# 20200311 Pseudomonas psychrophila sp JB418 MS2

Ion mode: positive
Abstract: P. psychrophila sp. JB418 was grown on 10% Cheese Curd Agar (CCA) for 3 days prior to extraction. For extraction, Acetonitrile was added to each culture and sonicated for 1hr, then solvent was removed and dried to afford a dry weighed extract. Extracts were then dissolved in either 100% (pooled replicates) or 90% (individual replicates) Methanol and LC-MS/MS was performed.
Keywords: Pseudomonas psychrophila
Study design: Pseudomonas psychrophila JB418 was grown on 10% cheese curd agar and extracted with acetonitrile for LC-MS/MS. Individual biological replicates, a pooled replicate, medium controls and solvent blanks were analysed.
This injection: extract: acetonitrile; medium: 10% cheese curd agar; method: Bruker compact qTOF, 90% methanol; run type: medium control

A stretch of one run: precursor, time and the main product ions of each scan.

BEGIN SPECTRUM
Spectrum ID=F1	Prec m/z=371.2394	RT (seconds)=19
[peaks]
mz:194.129 int:62
mz:195.113 int:760
mz:196.120 int:52
mz:197.116 int:50
mz:254.159 int:999
mz:255.159 int:119
mz:256.166 int:65
mz:257.104 int:42
END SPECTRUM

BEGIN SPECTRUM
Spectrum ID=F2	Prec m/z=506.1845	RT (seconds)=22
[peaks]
mz:148.072 int:195
mz:165.056 int:182
mz:182.082 int:80
mz:182.095 int:78
mz:260.095 int:89
mz:262.107 int:79
mz:280.121 int:180
mz:308.110 int:139
mz:326.124 int:999
mz:327.125 int:152
mz:488.179 int:949
mz:489.178 int:264
mz:504.201 int:156
mz:506.190 int:127
END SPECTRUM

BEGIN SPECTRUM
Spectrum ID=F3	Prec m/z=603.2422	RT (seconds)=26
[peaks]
mz:148.071 int:142
mz:160.080 int:153
mz:178.085 int:145
mz:263.121 int:157
mz:279.129 int:237
mz:281.125 int:136
mz:354.191 int:138
mz:357.142 int:999
mz:358.140 int:276
mz:405.175 int:293
mz:406.171 int:140
mz:423.178 int:380
mz:424.189 int:147
mz:442.154 int:153
END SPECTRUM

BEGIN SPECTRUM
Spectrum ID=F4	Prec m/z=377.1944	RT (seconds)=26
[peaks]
mz:150.091 int:409
mz:165.020 int:98
mz:176.116 int:132
mz:181.099 int:198
mz:184.103 int:107
mz:185.131 int:100
mz:198.110 int:385
mz:200.127 int:172
mz:215.137 int:120
mz:216.124 int:999
mz:244.153 int:95
mz:249.150 int:108
mz:293.148 int:299
mz:341.178 int:115
END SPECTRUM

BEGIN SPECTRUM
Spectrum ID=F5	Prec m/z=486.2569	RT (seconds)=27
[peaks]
mz:162.088 int:135
mz:166.084 int:260
mz:178.084 int:246
mz:183.147 int:183
mz:198.125 int:122
mz:226.118 int:428
mz:244.091 int:234
mz:244.122 int:123
mz:258.100 int:142
mz:264.126 int:597
mz:292.117 int:874
mz:310.128 int:999
mz:356.148 int:145
mz:373.170 int:334
END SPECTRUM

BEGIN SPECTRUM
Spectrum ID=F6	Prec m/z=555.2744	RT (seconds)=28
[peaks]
mz:196.142 int:137
mz:229.160 int:97
mz:230.136 int:174
mz:231.174 int:308
mz:307.163 int:267
mz:309.179 int:999
mz:309.231 int:201
mz:310.180 int:159
mz:321.182 int:119
mz:337.183 int:138
mz:339.194 int:121
mz:340.189 int:145
mz:357.216 int:111
mz:375.210 int:197
END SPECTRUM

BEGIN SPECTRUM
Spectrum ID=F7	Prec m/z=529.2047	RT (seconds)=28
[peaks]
mz:146.061 int:590
mz:152.037 int:228
mz:156.080 int:390
mz:202.088 int:266
mz:210.090 int:241
mz:229.096 int:999
mz:230.087 int:230
mz:258.124 int:368
mz:276.131 int:417
mz:313.123 int:225
mz:314.115 int:387
mz:332.121 int:724
mz:349.135 int:639
mz:494.171 int:283
END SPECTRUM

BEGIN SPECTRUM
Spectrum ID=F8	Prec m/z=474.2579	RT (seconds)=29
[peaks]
mz:153.997 int:62
mz:178.090 int:62
mz:183.114 int:260
mz:186.081 int:64
mz:198.119 int:75
mz:199.028 int:62
mz:201.123 int:999
mz:202.128 int:132
mz:229.117 int:277
mz:246.143 int:267
mz:272.922 int:64
mz:280.970 int:74
mz:315.152 int:76
mz:432.254 int:70
END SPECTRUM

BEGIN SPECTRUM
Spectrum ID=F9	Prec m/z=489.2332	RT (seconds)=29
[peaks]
mz:145.047 int:74
mz:166.085 int:272
mz:178.084 int:230
mz:198.096 int:76
mz:216.099 int:74
mz:227.075 int:66
mz:244.098 int:272
mz:246.113 int:82
mz:264.125 int:234
mz:265.136 int:86
mz:292.117 int:543
mz:293.125 int:75
mz:310.129 int:999
mz:311.132 int:92
END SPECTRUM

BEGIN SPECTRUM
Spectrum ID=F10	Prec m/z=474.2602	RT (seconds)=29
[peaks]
mz:162.087 int:62
mz:176.099 int:92
mz:183.111 int:266
mz:195.104 int:62
mz:201.121 int:999
mz:202.125 int:97
mz:229.118 int:456
mz:229.155 int:137
mz:230.147 int:70
mz:246.147 int:232
mz:277.161 int:63
mz:295.139 int:82
mz:300.124 int:78
mz:469.264 int:67
END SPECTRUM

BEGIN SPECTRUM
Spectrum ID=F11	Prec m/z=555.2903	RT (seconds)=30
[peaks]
mz:150.090 int:127
mz:164.103 int:103
mz:182.112 int:96
mz:216.121 int:124
mz:229.162 int:90
mz:230.138 int:92
mz:231.171 int:106
mz:307.164 int:279
mz:309.181 int:999
mz:310.186 int:109
mz:311.175 int:117
mz:339.191 int:207
mz:357.200 int:160
mz:375.209 int:108
END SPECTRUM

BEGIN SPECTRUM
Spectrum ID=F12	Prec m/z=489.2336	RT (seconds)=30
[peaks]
mz:166.086 int:444
mz:167.087 int:160
mz:178.090 int:266
mz:181.060 int:148
mz:199.072 int:252
mz:216.095 int:346
mz:227.069 int:157
mz:244.098 int:312
mz:265.132 int:144
mz:277.001 int:150
mz:292.123 int:562
mz:310.128 int:999
mz:311.128 int:220
mz:426.169 int:179
END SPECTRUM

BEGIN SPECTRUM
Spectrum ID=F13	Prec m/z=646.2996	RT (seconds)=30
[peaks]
mz:148.055 int:137
mz:153.105 int:129
mz:174.105 int:101
mz:217.127 int:108
mz:244.127 int:260
mz:261.116 int:134
mz:347.164 int:99
mz:364.205 int:999
mz:365.207 int:339
mz:373.164 int:124
mz:384.751 int:107
mz:428.358 int:108
mz:448.225 int:123
mz:449.202 int:108
END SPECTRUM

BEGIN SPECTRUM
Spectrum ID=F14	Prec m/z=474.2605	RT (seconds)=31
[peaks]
mz:156.099 int:86
mz:164.031 int:86
mz:183.109 int:175
mz:184.118 int:104
mz:185.166 int:178
mz:201.123 int:999
mz:201.173 int:108
mz:203.119 int:78
mz:229.117 int:343
mz:229.150 int:86
mz:230.116 int:92
mz:246.141 int:110
mz:251.243 int:81
mz:320.114 int:81
END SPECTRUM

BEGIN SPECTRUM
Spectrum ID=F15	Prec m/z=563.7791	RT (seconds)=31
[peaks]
mz:145.054 int:158
mz:153.109 int:189
mz:179.124 int:143
mz:209.133 int:99
mz:227.112 int:120
mz:228.119 int:140
mz:230.956 int:109
mz:234.992 int:102
mz:244.131 int:999
mz:245.126 int:194
mz:278.148 int:150
mz:290.156 int:114
mz:432.112 int:104
mz:504.235 int:106
END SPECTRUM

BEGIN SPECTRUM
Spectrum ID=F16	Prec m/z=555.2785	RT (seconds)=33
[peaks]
mz:150.089 int:132
mz:159.088 int:66
mz:182.117 int:227
mz:210.112 int:109
mz:216.122 int:115
mz:231.170 int:154
mz:307.162 int:92
mz:309.182 int:999
mz:310.185 int:239
mz:339.192 int:222
mz:340.195 int:79
mz:355.195 int:63
mz:357.205 int:178
mz:375.211 int:189
END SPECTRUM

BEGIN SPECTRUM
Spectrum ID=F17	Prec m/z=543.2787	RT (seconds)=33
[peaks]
mz:171.108 int:175
mz:173.135 int:134
mz:198.125 int:182
mz:219.137 int:181
mz:226.120 int:999
mz:227.125 int:117
mz:244.126 int:189
mz:258.110 int:219
mz:259.092 int:367
mz:276.123 int:205
mz:297.146 int:84
mz:373.175 int:694
mz:373.226 int:95
mz:374.192 int:89
END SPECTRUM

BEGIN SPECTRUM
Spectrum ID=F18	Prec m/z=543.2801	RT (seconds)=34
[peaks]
mz:147.075 int:250
mz:198.125 int:300
mz:226.116 int:999
mz:256.098 int:150
mz:258.100 int:296
mz:258.125 int:201
mz:259.102 int:227
mz:276.124 int:268
mz:299.164 int:152
mz:355.200 int:193
mz:356.146 int:187
mz:373.173 int:658
mz:373.214 int:211
mz:374.214 int:166
END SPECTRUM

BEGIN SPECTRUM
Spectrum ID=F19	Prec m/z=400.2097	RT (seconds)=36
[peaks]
mz:147.075 int:249
mz:162.101 int:126
mz:166.085 int:478
mz:207.121 int:402
mz:227.102 int:235
mz:235.118 int:282
mz:244.126 int:999
mz:245.134 int:139
mz:253.116 int:214
mz:286.165 int:433
mz:320.196 int:118
mz:337.205 int:127
mz:365.212 int:321
mz:400.216 int:235
END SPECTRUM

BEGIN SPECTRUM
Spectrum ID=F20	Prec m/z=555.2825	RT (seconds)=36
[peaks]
mz:150.091 int:178
mz:164.108 int:109
mz:182.119 int:251
mz:183.125 int:83
mz:210.111 int:86
mz:216.121 int:158
mz:231.172 int:161
mz:307.164 int:92
mz:309.181 int:999
mz:310.184 int:200
mz:339.192 int:196
mz:355.181 int:85
mz:357.199 int:184
mz:375.214 int:126
END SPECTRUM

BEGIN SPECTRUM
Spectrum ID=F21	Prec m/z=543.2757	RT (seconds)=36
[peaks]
mz:188.072 int:150
mz:198.124 int:461
mz:226.117 int:999
mz:227.125 int:146
mz:241.082 int:192
mz:258.106 int:558
mz:259.088 int:192
mz:260.111 int:181
mz:276.121 int:192
mz:288.911 int:170
mz:356.149 int:415
mz:357.162 int:165
mz:373.171 int:547
mz:374.254 int:161
END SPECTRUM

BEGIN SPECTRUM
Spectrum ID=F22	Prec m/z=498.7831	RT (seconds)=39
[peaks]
mz:176.019 int:141
mz:216.104 int:130
mz:230.110 int:999
mz:230.134 int:334
mz:231.107 int:165
mz:246.147 int:220
mz:247.197 int:141
mz:335.186 int:171
mz:341.053 int:130
mz:406.911 int:141
mz:463.959 int:163
mz:467.975 int:149
mz:491.309 int:145
mz:497.265 int:147
END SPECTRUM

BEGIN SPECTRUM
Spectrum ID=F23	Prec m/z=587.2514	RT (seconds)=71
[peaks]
mz:145.047 int:189
mz:226.162 int:158
mz:263.133 int:391
mz:264.131 int:266
mz:341.156 int:999
mz:342.146 int:241
mz:371.170 int:235
mz:372.163 int:227
mz:387.850 int:156
mz:389.176 int:377
mz:400.875 int:154
mz:407.185 int:341
mz:408.175 int:231
mz:551.225 int:275
END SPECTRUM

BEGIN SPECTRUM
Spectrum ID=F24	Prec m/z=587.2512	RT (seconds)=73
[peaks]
mz:145.048 int:103
mz:228.110 int:129
mz:246.116 int:116
mz:247.120 int:143
mz:263.137 int:275
mz:263.170 int:111
mz:264.134 int:114
mz:276.996 int:100
mz:305.153 int:132
mz:341.151 int:999
mz:342.152 int:198
mz:371.165 int:198
mz:389.162 int:501
mz:407.192 int:192
END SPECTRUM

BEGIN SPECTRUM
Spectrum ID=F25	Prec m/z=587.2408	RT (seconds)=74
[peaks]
mz:230.123 int:99
mz:247.117 int:79
mz:263.140 int:255
mz:263.180 int:107
mz:264.118 int:112
mz:341.147 int:999
mz:342.152 int:315
mz:371.174 int:109
mz:389.182 int:167
mz:393.423 int:83
mz:407.179 int:157
mz:408.213 int:129
mz:506.504 int:96
mz:551.236 int:165
END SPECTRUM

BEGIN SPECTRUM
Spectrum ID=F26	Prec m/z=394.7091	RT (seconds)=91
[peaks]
mz:157.110 int:229
mz:197.124 int:205
mz:199.112 int:170
mz:208.940 int:199
mz:215.143 int:207
mz:227.101 int:222
mz:241.129 int:999
mz:243.127 int:373
mz:258.161 int:324
mz:269.128 int:416
mz:286.153 int:466
mz:329.199 int:166
mz:358.875 int:162
mz:371.255 int:386
END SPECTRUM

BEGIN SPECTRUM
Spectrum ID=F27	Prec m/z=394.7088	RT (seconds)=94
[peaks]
mz:154.082 int:87
mz:181.093 int:100
mz:197.125 int:153
mz:226.118 int:129
mz:227.096 int:132
mz:241.127 int:720
mz:242.136 int:101
mz:243.139 int:271
mz:258.154 int:281
mz:269.120 int:364
mz:286.150 int:999
mz:354.212 int:102
mz:371.237 int:452
mz:382.216 int:107
END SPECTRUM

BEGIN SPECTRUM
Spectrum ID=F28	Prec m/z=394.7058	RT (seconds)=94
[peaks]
mz:157.107 int:211
mz:186.125 int:184
mz:197.126 int:340
mz:199.106 int:274
mz:226.126 int:159
mz:241.085 int:157
mz:241.130 int:489
mz:243.132 int:640
mz:258.155 int:197
mz:269.123 int:308
mz:286.151 int:658
mz:306.050 int:171
mz:371.237 int:999
mz:382.202 int:160
END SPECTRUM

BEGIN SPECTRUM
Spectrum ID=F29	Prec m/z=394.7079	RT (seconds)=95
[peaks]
mz:167.099 int:303
mz:197.127 int:683
mz:241.137 int:519
mz:243.136 int:936
mz:258.151 int:455
mz:259.153 int:287
mz:269.122 int:527
mz:285.170 int:308
mz:286.153 int:539
mz:329.179 int:291
mz:371.241 int:999
mz:371.275 int:312
mz:372.244 int:295
mz:382.220 int:274
END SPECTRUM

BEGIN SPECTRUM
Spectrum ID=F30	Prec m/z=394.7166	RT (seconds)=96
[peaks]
mz:167.089 int:186
mz:177.119 int:186
mz:197.128 int:408
mz:225.127 int:193
mz:227.098 int:196
mz:241.134 int:696
mz:243.134 int:964
mz:244.145 int:289
mz:258.154 int:259
mz:269.120 int:293
mz:286.150 int:999
mz:286.207 int:182
mz:329.183 int:212
mz:371.236 int:736
END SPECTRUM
